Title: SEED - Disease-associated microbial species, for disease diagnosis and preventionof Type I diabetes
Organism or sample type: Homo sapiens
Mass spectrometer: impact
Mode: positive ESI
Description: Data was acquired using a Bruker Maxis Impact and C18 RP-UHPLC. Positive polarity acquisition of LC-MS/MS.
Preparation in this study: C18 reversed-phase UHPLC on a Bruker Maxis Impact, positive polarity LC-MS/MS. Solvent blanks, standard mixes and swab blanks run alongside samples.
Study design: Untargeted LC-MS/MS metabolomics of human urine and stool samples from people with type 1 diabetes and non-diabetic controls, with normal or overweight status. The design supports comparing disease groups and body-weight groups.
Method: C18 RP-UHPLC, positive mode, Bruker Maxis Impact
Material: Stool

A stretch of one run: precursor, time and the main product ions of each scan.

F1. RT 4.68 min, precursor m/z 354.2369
**above 25% of base peak** 354.2374, 352.2214
**5-25%** 287.1185, 247.0867, 269.1077, 335.2742, 245.0686, 81.0713, 105.0721, 351.1892, 283.1227, 273.1051, 307.2377, 229.0787

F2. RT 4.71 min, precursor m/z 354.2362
**above 25% of base peak** 354.2368, 352.2233, 307.2406
**5-25%** 229.0781, 351.1893, 215.0619, 157.1050, 215.0248, 125.0608, 105.0703, 317.1732, 287.1206, 221.1192, 269.1037

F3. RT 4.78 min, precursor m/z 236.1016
**above 25% of base peak** 227.0607, 189.0451, 171.0346, 105.0344, 209.0497, 153.0237, 207.0561
**5-25%** 183.0334, 201.0448, 215.0592, 219.0563, 131.0032, 199.0667, 149.0128

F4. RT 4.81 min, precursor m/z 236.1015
**above 25% of base peak** 227.0613, 189.0447, 171.0334, 209.0502, 105.0351
**5-25%** 153.0241, 201.0455, 207.0551, 183.0335, 131.0010, 199.0672, 193.0394, 149.0137, 197.0500

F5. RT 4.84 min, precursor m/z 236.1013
**above 25% of base peak** 227.0606, 189.0450, 171.0343, 209.0503, 153.0231, 201.0449
**5-25%** 207.0549, 105.0346, 183.0348, 193.0397, 131.0025, 149.0130, 199.0665, 215.0604

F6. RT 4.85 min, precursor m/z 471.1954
**above 25% of base peak** 471.1949, 263.0822, 301.0986, 245.0714, 319.1090
**5-25%** 227.0614, 261.1119, 302.1028, 264.0855, 283.0877, 259.0880, 246.0760, 245.1407, 227.1298

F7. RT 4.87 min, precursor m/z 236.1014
**above 25% of base peak** 227.0612, 189.0446, 171.0342, 209.0500
**5-25%** 201.0448, 207.0540, 153.0237, 105.0336, 149.0139, 183.0340, 193.0389, 217.0772, 131.0022, 197.0479

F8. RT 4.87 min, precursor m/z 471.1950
**above 25% of base peak** 263.0828, 471.1945, 301.0991, 245.0713, 319.1093
**5-25%** 227.0620, 261.1120, 302.1030, 264.0860, 227.1296, 283.0875, 233.0800, 246.0755, 259.0884

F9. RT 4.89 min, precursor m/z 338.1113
**above 25% of base peak** 318.2465, 336.2578, 140.1078, 338.1132, 158.1198, 336.1917, 184.1323, 150.1292, 319.2498, 95.0861, 318.2126
**5-25%** 215.0253, 131.0877, 273.1436

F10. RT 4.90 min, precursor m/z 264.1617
**above 25% of base peak** 134.0968, 245.0731, 264.1629, 146.0974
**5-25%** 123.0799, 165.0919, 137.0974, 125.0596, 119.0846, 145.0877, 97.0649, 183.1030, 186.1287, 246.1523

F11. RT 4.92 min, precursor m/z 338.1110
**above 25% of base peak** 150.1286, 95.0736
**5-25%** 336.2577, 318.2447, 322.2402, 338.1103, 336.1915, 122.0959, 94.0662, 133.1015, 108.0813, 105.0707, 140.1076, 107.0855

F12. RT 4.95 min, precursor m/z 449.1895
**above 25% of base peak** 449.1868, 128.1442, 204.0457, 278.1411, 172.1345, 124.0878, 447.2441, 150.0566, 154.1238, 134.0611, 216.1395, 137.0596
**5-25%** 218.1567, 225.1153

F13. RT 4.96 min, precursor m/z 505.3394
**above 25% of base peak** 505.3398
**5-25%** 503.2996, 227.1297, 267.1592
**below 5%** 245.1422, 283.1578, 233.0800, 181.1246, 125.0950, 191.1089, 261.1128, 471.2620, 453.2509, 189.1137

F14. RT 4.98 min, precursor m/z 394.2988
**above 25% of base peak** 394.2994
**5-25%** 392.2815, 374.2727, 234.2241, 376.2877
**below 5%** 348.2919, 263.0825, 392.2115, 245.0725, 264.1983, 147.1165, 206.1941, 375.2735, 107.0860

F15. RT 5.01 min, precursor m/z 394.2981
**above 25% of base peak** 392.2834, 374.2722, 394.2982
**5-25%** 375.2766, 346.2780, 234.2239
**below 5%** 376.2869

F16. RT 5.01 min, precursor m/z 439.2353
**above 25% of base peak** 439.2349, 437.2999, 436.2789, 437.2569, 142.1590, 141.0672
**5-25%** 436.3428, 418.3332, 123.0564, 437.2206, 233.0769, 144.1034, 317.1257, 419.2971

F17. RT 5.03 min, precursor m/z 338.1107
**above 25% of base peak** 336.2567, 338.1106, 149.0607, 149.0976, 318.2447, 319.2470, 215.0241, 197.0120, 336.1903, 290.2119, 336.2245, 289.1350, 111.0810
**5-25%** 168.1407

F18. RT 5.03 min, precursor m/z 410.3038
**above 25% of base peak** 114.0668, 410.3053
**5-25%** 408.3155, 392.2944, 238.1929, 295.2287, 408.2745, 407.2481, 250.1578, 140.0459, 115.0688, 393.2957
**below 5%** 390.2712

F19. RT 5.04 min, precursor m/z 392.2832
**above 25% of base peak** 392.2861, 374.2726
**5-25%** 375.2744, 346.2762
**below 5%** 390.2890, 376.2890, 133.1020, 250.1821, 356.2615

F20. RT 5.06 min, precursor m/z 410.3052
**above 25% of base peak** 114.0668, 410.3054
**5-25%** 408.3139, 263.0839, 238.1928, 392.2938, 295.2266, 281.0939, 309.0909
**below 5%** 115.0687, 172.1312, 408.2506

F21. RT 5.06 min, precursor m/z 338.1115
**above 25% of base peak** 336.2588, 318.2451, 338.1124, 276.1954, 319.2764, 336.1930, 149.0951, 289.1353, 290.2118, 247.0879, 95.0850, 290.2502, 109.0634
**5-25%** 320.2852

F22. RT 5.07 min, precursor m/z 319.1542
**above 25% of base peak** 319.1551
**5-25%** 305.2624, 302.1769, 197.1143, 245.0692, 149.0604, 150.0627, 276.2010, 151.0701, 317.1750, 232.1343, 109.0658, 149.0993, 317.2266

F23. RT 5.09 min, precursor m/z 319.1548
**above 25% of base peak** 319.1540, 305.2625
**5-25%** 197.1154, 302.1777, 95.0870, 277.2675, 215.0243, 149.0614, 105.0351, 97.0651, 197.0101, 303.2431, 133.1013, 317.1707

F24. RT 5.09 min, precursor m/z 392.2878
**above 25% of base peak** 392.2896, 374.2721
**5-25%** 375.2768, 376.2870, 346.2781, 390.2827
**below 5%** 364.2971, 358.2771, 133.1029, 356.2617, 96.0438, 390.2396, 372.2706, 139.0507

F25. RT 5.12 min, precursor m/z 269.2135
**above 25% of base peak** 267.1597, 237.1033
**5-25%** 249.1480, 109.1011, 95.0863, 93.0705, 81.0699, 107.0869, 219.0902, 215.0256, 147.1193, 197.0144, 145.1014, 97.0657

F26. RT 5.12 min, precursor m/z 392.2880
**above 25% of base peak** 392.2908, 374.2736
**5-25%** 375.2753, 376.2886
**below 5%** 390.2879, 149.0616, 364.3000, 346.2768, 371.1767, 356.2597, 389.2845, 105.0334, 372.2592, 263.0843

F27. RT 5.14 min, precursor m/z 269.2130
**above 25% of base peak** 267.1581, 237.1029, 249.1493
**5-25%** 197.0145, 81.0708, 133.1005, 107.0868, 215.0244, 95.0863, 121.1013, 105.0323, 147.1173, 109.1015, 171.0355

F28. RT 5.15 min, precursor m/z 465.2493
**above 25% of base peak** 465.2509, 128.1436, 282.2459, 149.0603, 172.1338, 463.2713
**5-25%** 463.2339, 154.1230, 462.3274, 149.0245, 233.0793, 105.0339, 180.1019, 446.3347

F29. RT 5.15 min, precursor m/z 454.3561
**above 25% of base peak** 454.3560, 160.0768, 158.1189, 451.2678, 142.1599, 233.0794, 452.2705
**5-25%** 451.3083, 140.1081, 282.2463, 452.3372, 312.2203, 154.1235, 159.1202

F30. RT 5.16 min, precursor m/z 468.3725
**above 25% of base peak** 468.3724, 128.1439, 172.1341, 282.2450
**5-25%** 154.1227, 245.0802, 465.2560, 261.1128, 466.2897, 466.3510, 466.2553, 233.0791, 465.3392, 129.1475

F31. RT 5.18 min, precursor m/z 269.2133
**above 25% of base peak** 267.1587
**5-25%** 249.1466, 237.1032, 133.1017, 109.1006, 197.0132, 250.1481, 227.0604, 189.0449, 93.0684, 245.0698, 135.1177, 201.0438, 217.0764

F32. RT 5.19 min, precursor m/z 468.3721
**above 25% of base peak** 468.3733, 172.1349, 142.1597, 154.1236
**5-25%** 128.1439, 261.1103, 245.0786, 465.2892, 227.1296, 465.2481, 466.3557, 326.2354, 296.2604, 173.1378

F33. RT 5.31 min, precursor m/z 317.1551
**above 25% of base peak** 149.0606, 180.1033, 105.0339
**5-25%** 240.0548, 242.0711, 224.0627, 206.0506, 150.0626, 258.0674, 222.0441, 124.0756, 181.1045, 138.0922
**below 5%** 95.0858

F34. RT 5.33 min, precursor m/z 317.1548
**above 25% of base peak** 149.0605, 180.1032, 105.0340
**5-25%** 240.0550, 242.0718, 224.0605, 181.1060, 258.0658, 222.0448, 150.0635, 124.0759, 206.0502, 138.0916, 196.0657

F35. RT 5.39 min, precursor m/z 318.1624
**above 25% of base peak** 180.1030, 242.0716, 224.0614
**5-25%** 149.0601, 206.0506, 181.1070, 105.0343, 150.0643, 240.0582, 121.0904, 106.0381, 258.0670, 138.0911, 243.0768

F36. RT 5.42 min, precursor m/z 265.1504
**above 25% of base peak** 249.1489, 145.1001, 95.0867, 237.0726, 81.0686, 178.9992, 109.1017, 217.0766, 79.0558, 233.1310, 203.1056, 159.1175, 147.1173, 245.0713

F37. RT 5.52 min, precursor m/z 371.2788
**above 25% of base peak** 371.2799
**5-25%** 369.2653, 335.1951, 133.1006, 245.0679, 353.2036, 357.2788
**below 5%** 121.1012, 301.1705, 147.1175, 109.1006, 325.1729, 161.1327, 263.0793

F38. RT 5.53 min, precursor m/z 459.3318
**above 25% of base peak** 459.3333
**5-25%** 457.3192
**below 5%** 444.2807, 168.0665, 457.2643, 434.2967, 151.0749, 170.1197, 442.2612, 233.0806, 245.0694, 456.3183, 416.2817, 145.1026

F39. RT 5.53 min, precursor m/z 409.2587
**above 25% of base peak** 409.2592, 407.2438, 357.2792
**5-25%** 385.1921, 407.2045, 81.0706, 109.1020, 407.3335, 107.0851, 367.1776, 406.3339, 95.0857, 133.0903, 149.1339

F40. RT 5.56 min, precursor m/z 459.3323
**above 25% of base peak** 459.3329
**5-25%** 457.3179
**below 5%** 444.2784, 168.0656, 416.2857, 147.1164, 434.2940, 227.1311, 456.3191, 457.2250, 125.0970, 389.2253, 135.1155, 233.0785

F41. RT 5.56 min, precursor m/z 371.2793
**above 25% of base peak** 371.2795
**5-25%** 147.0450, 369.2643, 135.1176, 149.0612, 357.2822, 109.1028, 147.1181, 107.0869, 161.1335, 133.1028, 175.1483
**below 5%** 369.1979, 353.2045

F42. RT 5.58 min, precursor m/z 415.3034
**above 25% of base peak** 415.3058
**5-25%** 413.2858, 357.2818, 147.1176
**below 5%** 121.1018, 133.1011, 109.1019, 135.1175, 119.0867, 371.2142, 149.1332, 159.1183, 215.1808, 161.1335

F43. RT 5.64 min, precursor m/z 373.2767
**above 25% of base peak** 371.2808, 145.1014, 309.2602, 355.2676, 199.1486, 159.1177, 149.1331, 147.1186, 215.1807, 353.2025
**5-25%** 133.1014, 107.0859, 213.1648, 201.1639

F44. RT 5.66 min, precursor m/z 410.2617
**above 25% of base peak** 309.2603, 355.2664, 145.1021, 337.2550
**5-25%** 373.2776, 310.2630, 215.1810, 356.2696, 149.1336, 199.1495, 392.2506, 401.2568, 201.1651, 147.1169

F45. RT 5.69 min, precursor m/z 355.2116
**above 25% of base peak** 355.2110
**5-25%** 93.0704, 145.1016, 149.0608, 209.0701, 133.1019, 105.0345, 353.2295, 309.2611, 121.1006, 191.0698, 335.1939, 147.0427, 147.1178

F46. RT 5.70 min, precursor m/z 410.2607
**above 25% of base peak** 309.2589, 145.1013, 326.2591, 355.2627, 372.2631, 147.1174, 407.2431, 408.2393, 337.2588, 107.0842, 159.1200, 133.1019, 148.1227, 215.1800

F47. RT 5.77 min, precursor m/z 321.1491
**above 25% of base peak** 245.0715, 263.0818, 227.0599
**5-25%** 209.0486, 189.0447, 125.0965, 97.1012, 246.0755, 171.0327, 301.0988, 207.0561, 215.0231, 81.0707, 153.0240

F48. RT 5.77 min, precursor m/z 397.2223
**above 25% of base peak** 397.2229, 371.2158, 353.2025
**5-25%** 395.1138, 209.0706, 395.2374, 109.1017, 395.2090, 145.1009, 369.1963, 95.0860, 158.1178, 395.1488, 245.0706

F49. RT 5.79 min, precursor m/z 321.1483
**above 25% of base peak** 245.0712, 263.0823, 227.0610
**5-25%** 189.0439, 246.0743, 209.0491, 97.1015, 125.0965, 301.1000, 107.0856, 179.0703, 319.1927, 228.0657, 171.0330

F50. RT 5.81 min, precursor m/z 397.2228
**above 25% of base peak** 397.2241, 371.2137, 353.2007
**5-25%** 369.1961, 351.1891, 395.1175, 395.2460, 247.0868, 245.0690, 105.0337, 197.0815, 335.1918, 158.1179, 354.2048

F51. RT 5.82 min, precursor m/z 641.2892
**above 25% of base peak** 641.2894, 453.1838, 227.1294, 471.1941, 263.0811
**5-25%** 454.1876, 337.1075, 639.3535, 245.0703, 415.1654, 638.4495, 337.2394, 638.4070, 472.2010

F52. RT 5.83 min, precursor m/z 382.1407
**above 25% of base peak** 382.1370, 213.0373, 379.3341, 245.0720, 380.2886, 335.1494, 353.2061, 379.2545, 109.1024
**5-25%** 371.2165, 259.0934, 176.9939, 247.0853, 189.0426

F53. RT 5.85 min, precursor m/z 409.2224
**above 25% of base peak** 409.2226
**5-25%** 407.2441, 209.0789, 112.0763, 135.1177, 201.1494
**below 5%** 149.1313, 145.1024, 133.1026, 407.3310, 109.1008, 353.1967, 245.0719, 81.0722

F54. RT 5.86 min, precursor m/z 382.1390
**above 25% of base peak** 213.0383, 382.1369, 379.3348, 380.2903, 379.2824, 335.1518
**5-25%** 123.1163, 379.2423, 380.3297, 159.1171, 131.0865, 95.0837, 105.0712, 145.1037

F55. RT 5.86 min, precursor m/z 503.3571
**above 25% of base peak** 503.3589, 501.3425
**5-25%** 420.3167
**below 5%** 261.1123, 500.3757, 421.3151, 500.3321

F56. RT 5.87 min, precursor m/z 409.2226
**above 25% of base peak** 409.2226, 407.2452
**5-25%** 209.0806, 112.0757, 109.1004, 201.1494, 121.1010, 406.3292, 133.0973, 197.1894
**below 5%** 135.1172, 353.2038, 407.3279, 125.0968

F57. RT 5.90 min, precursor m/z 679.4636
**above 25% of base peak** 679.4653
**5-25%** 365.1383, 677.4478, 337.1065, 367.2112, 365.2322
**below 5%** 366.1401, 381.1330, 335.2214, 338.1089, 431.1962, 677.3466, 249.1484, 363.1231

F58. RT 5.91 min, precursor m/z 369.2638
**above 25% of base peak** 369.2646, 317.1651, 367.2141
**5-25%** 299.1546, 312.1728, 353.2072, 335.1848, 151.0781, 135.1180, 247.0871, 351.1858, 133.1018, 297.1513, 135.0805

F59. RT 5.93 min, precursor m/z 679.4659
**above 25% of base peak** 679.4661, 365.1385, 337.1070
**5-25%** 365.2328, 677.4516, 366.1424, 415.2855, 367.2115, 338.1102, 365.1982, 357.2816
**below 5%** 363.1230, 211.2079, 363.2160

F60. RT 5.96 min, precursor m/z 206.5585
**above 25% of base peak** 197.0142, 105.0355, 179.0029
**5-25%** 160.9916, 95.0493, 77.0383, 117.0020, 106.0389, 198.0156
**below 5%** 184.0064, 165.9932

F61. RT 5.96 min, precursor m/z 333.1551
**above 25% of base peak** 149.0606, 105.0340
**5-25%** 150.0640, 215.0242
**below 5%** 197.0137

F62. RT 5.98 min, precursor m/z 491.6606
**above 25% of base peak** 334.0993, 149.0606, 105.0339, 475.1109
**5-25%** 371.0836, 335.1022, 215.0241, 389.0940, 476.1146, 285.0666, 197.0134, 267.0559, 150.0639, 179.0028

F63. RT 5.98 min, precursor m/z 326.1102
**above 25% of base peak** 149.0605, 105.0341
**5-25%** 199.0472, 150.0642, 225.0623, 181.0361, 106.0379
**below 5%** 303.0735, 95.0487, 207.0506

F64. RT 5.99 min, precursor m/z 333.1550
**above 25% of base peak** 149.0607, 105.0340
**5-25%** 150.0641, 215.0242, 197.0138

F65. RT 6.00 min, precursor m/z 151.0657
**above 25% of base peak** 105.0356, 95.0496
**5-25%** 77.0392, 149.0607, 106.0382

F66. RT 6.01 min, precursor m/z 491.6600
**above 25% of base peak** 334.0993, 149.0605, 105.0339, 475.1107
**5-25%** 371.0831, 335.1021, 215.0241, 476.1138, 389.0939, 285.0667, 197.0135, 267.0560, 150.0639
**below 5%** 179.0028

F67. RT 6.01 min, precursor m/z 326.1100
**above 25% of base peak** 149.0603, 105.0340
**5-25%** 199.0459, 225.0625, 150.0635, 106.0371, 181.0367

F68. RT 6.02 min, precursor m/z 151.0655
**above 25% of base peak** 105.0355, 95.0494, 77.0392
**5-25%** 149.0605, 106.0389

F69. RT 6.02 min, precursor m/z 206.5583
**above 25% of base peak** 197.0126, 105.0344, 179.0024, 95.0502, 160.9923
**5-25%** 106.0367, 77.0381, 117.0037, 199.0487, 202.0121, 198.0190

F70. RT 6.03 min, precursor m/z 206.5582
**above 25% of base peak** 105.0341, 197.0134, 179.0030
**5-25%** 160.9930, 95.0496, 77.0381, 117.0025, 106.0382, 165.9966, 198.0173
**below 5%** 56.9672, 147.9829

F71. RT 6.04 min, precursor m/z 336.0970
**above 25% of base peak** 105.0340, 149.0605, 215.0239, 197.0135, 179.0027
**5-25%** 150.0639, 160.9919, 285.0661, 106.0375, 267.0560, 95.0491, 151.0661
**below 5%** 216.0271, 233.0351

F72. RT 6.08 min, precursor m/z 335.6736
**above 25% of base peak** 149.0601, 105.0336, 150.0638, 215.0240
**5-25%** 247.0873, 231.0905, 95.0860, 197.0121, 106.0376, 325.2057, 229.0756, 285.0658, 179.0020, 133.1016

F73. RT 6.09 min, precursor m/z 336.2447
**above 25% of base peak** 149.0600, 105.0336, 247.0882, 325.2072, 95.0865, 215.0236, 109.1017, 81.0698, 231.0907, 147.1174, 197.0130, 229.0772, 97.1016, 123.1176

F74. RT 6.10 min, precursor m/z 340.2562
**above 25% of base peak** 338.1105, 340.2561, 105.0339, 163.0775, 247.1219, 265.1332, 263.0820
**5-25%** 245.0701, 227.0588, 338.2408, 229.1173, 283.1472, 217.0751, 333.1620

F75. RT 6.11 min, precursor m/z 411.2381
**above 25% of base peak** 411.2382
**below 5%** 245.0710, 373.2316, 263.0822, 409.2556, 201.1490, 227.0594, 133.1011, 135.1179, 133.0633, 211.0927, 355.2208, 337.2055, 149.0588

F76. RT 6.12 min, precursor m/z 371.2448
**above 25% of base peak** 125.0969, 97.1009, 245.0705, 263.0803, 369.2622, 171.1019, 227.0587, 107.0845, 189.1138, 83.0861, 301.0948
**5-25%** 109.1001, 355.2233, 127.1114

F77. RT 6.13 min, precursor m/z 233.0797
**above 25% of base peak** 227.0603, 189.0441, 171.0326, 207.0537
**5-25%** 153.0235, 215.0242, 105.0331, 131.0024, 149.0108, 217.0741, 209.0503, 165.0237, 183.0286, 201.0460

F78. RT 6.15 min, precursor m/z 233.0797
**above 25% of base peak** 227.0607, 189.0441, 171.0336, 153.0223, 209.0483, 131.0020, 149.0126, 217.0737
**5-25%** 199.0655, 207.0549, 201.0429, 167.0237, 183.0323, 231.0926

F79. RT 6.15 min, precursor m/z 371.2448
**above 25% of base peak** 245.0714, 263.0816, 125.0962, 97.1013, 371.2468, 227.0597, 369.2647, 355.2188, 127.1129, 189.1127
**5-25%** 319.1089, 301.0980, 83.0863, 171.1021

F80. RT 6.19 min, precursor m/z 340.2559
**above 25% of base peak** 340.2564, 105.0343, 215.0241, 338.1099, 197.0128, 163.0765, 338.2402, 121.0291, 263.0816, 245.0701, 179.0006, 285.0647
**5-25%** 135.1191, 229.0763

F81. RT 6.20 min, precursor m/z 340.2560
**above 25% of base peak** 340.2563, 105.0339, 338.1083, 338.2426, 215.0227
**5-25%** 163.0742, 179.0018, 121.0302, 337.2095, 197.0096, 247.0856, 245.0734, 313.1727, 81.0703

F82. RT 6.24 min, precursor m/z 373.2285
**above 25% of base peak** 371.2781
**5-25%** 371.1848, 247.0849, 149.0610, 373.2312, 355.2192, 245.0711, 95.0862, 121.0998, 58.9636
**below 5%** 123.1169, 247.9335, 123.0424, 331.9481

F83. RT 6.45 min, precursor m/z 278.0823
**above 25% of base peak** 215.0229, 105.0342, 163.0290, 197.0125, 181.0385, 179.0025, 167.0848
**5-25%** 160.9916, 149.0598, 145.0166, 119.0001, 273.1425, 216.0255, 81.0708

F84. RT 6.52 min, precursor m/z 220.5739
**above 25% of base peak** 215.0238, 105.0346, 197.0135, 179.0020
**5-25%** 160.9923, 77.0395, 95.0497, 198.0156, 106.0355, 216.0263, 217.0772
**below 5%** 117.0024, 196.9676

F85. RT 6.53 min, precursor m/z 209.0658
**above 25% of base peak** 105.0337, 197.0125
**5-25%** 179.0028, 149.0600, 77.0396, 160.9901, 95.0480, 185.0482, 102.9710
**below 5%** 84.9606, 167.0385, 56.9674, 189.0448

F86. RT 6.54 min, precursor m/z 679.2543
**above 25% of base peak** 337.1064, 365.1373
**5-25%** 338.1095, 366.1412
**below 5%** 335.2195

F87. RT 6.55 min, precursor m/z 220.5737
**above 25% of base peak** 215.0238, 105.0340, 197.0128, 179.0018
**5-25%** 160.9922, 95.0491, 77.0389, 216.0272, 117.0018, 106.0402, 198.0143, 150.9842

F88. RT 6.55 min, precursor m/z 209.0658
**above 25% of base peak** 105.0346, 197.0126, 179.0028
**5-25%** 160.9912, 149.0583, 77.0389, 199.0643, 116.9997, 95.0505, 171.0328, 128.9853, 165.0072, 185.0507
**below 5%** 56.9679

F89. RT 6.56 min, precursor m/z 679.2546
**above 25% of base peak** 337.1062, 365.1375
**5-25%** 338.1096, 366.1403

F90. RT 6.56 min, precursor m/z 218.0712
**above 25% of base peak** 215.0246, 105.0339, 197.0134, 179.0016
**5-25%** 160.9920, 95.0489, 185.0519, 159.1069, 150.9851, 203.0640, 213.0833, 216.0260, 175.0270, 181.0526

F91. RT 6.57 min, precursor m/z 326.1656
**above 25% of base peak** 105.0335, 197.0135, 215.0235, 163.0762
**5-25%** 179.0033, 309.1775, 160.9943, 106.0355, 195.0821, 259.1234, 241.1111, 83.0872, 289.1747, 311.1937
